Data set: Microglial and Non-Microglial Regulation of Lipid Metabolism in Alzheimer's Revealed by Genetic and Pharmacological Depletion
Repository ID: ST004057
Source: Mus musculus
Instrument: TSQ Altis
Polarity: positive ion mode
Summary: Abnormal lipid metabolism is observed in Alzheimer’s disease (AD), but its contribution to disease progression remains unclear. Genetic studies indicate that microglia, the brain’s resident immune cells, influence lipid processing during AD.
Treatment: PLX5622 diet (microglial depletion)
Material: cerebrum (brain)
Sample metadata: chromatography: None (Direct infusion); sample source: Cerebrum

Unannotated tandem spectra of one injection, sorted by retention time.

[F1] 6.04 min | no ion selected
691.6073 18
692.4946 94
693.3078 18
693.8091 22
734.7720 31
750.7284 26
788.7849 29
791.7145 21
806.7198 45
807.7406 40
816.8294 100
817.7509 46
818.7563 58
819.7891 34
820.7018 51
832.5743 22
834.7427 55
835.6675 29

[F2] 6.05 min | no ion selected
691.5684 11
692.5455 47
693.6517 27
778.7850 9
790.8389 14
791.7305 10
806.6825 24
807.8286 10
808.7034 12
816.6808 100
817.7059 24
818.8801 17
819.7684 10
820.6614 24
821.6848 11
832.6787 12
834.6746 21
835.7382 10

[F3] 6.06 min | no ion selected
692.4940 92
750.5980 22
764.7510 27
778.8189 21
804.8210 27
806.7894 59
807.8242 35
814.9927 17
816.7274 100
817.6674 57
818.7941 35
819.7599 19
820.7293 29
821.7201 21
832.7438 31
833.8193 19
834.7581 46
835.8032 22

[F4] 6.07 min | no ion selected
692.5198 85
693.5640 15
694.9253 13
735.7503 10
749.7551 11
789.8954 11
804.7752 13
806.6931 10
807.6909 21
815.7360 20
816.7096 100
817.5109 47
818.7719 19
820.8674 21
822.8837 9
832.7727 17
834.6972 12
835.5912 20

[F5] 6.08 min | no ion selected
692.6751 74
693.6559 19
750.7447 19
763.8787 11
779.7452 22
805.6693 12
806.8282 35
807.7334 12
808.5908 30
815.6198 13
816.7639 100
817.9080 59
818.6726 20
819.8917 15
820.6697 15
832.7416 30
834.8079 61
836.7336 17

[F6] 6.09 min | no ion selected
670.6667 14
692.5560 71
693.5748 13
788.7020 13
806.6745 44
807.7023 15
815.6412 18
816.7256 100
817.7061 50
818.7213 51
819.4990 22
820.5146 18
832.9089 11
833.7625 20
834.6366 31
835.1502 15
835.8752 15
837.3178 14

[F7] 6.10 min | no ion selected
692.5881 78
693.6075 43
750.7295 15
779.9949 18
788.7157 16
790.6407 13
805.8043 21
806.7706 26
808.6571 18
814.7672 23
815.6099 21
816.7802 100
817.7294 53
818.7957 49
820.7840 37
831.7029 19
832.5988 21
834.7430 28

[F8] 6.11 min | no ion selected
692.5877 97
693.5911 36
733.8624 18
751.5807 24
778.7728 28
790.6230 21
801.9597 17
806.7187 34
815.7586 32
816.6735 100
817.7315 53
818.7261 64
819.7288 24
832.6674 29
833.8683 22
834.8269 38
835.6735 22
862.2399 15

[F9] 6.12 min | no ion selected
692.5798 100
693.5161 16
750.5939 15
778.7602 8
790.5794 10
806.6418 40
807.6712 14
808.8513 9
815.3696 15
816.7216 98
817.8139 65
818.7304 21
819.6139 13
820.6644 18
832.9423 21
833.7029 25
834.7822 36
835.8260 21

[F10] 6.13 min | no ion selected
692.6279 94
693.7000 49
734.4888 25
790.4891 72
792.7992 26
802.5873 24
806.7200 46
808.5207 26
814.5170 26
816.7425 100
817.7705 75
818.7144 72
819.5793 40
821.8077 22
832.6902 80
833.6908 25
834.6779 90
835.7483 26

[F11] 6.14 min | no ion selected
692.4761 92
693.5922 28
734.7117 24
791.6730 23
804.5350 21
805.6979 24
806.6528 82
807.6490 28
816.3232 52
816.8433 100
817.6915 44
818.6779 74
819.5842 42
820.7719 39
821.9006 24
832.6923 73
834.7753 26
835.9084 30

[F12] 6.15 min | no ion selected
692.5068 100
693.6063 32
734.7007 16
778.8062 10
788.8184 11
791.3616 11
792.8453 15
804.7732 9
806.6631 47
807.7894 16
816.7457 54
817.6479 28
818.6411 22
820.7846 18
831.8687 9
832.8371 26
833.7616 18
834.7859 20
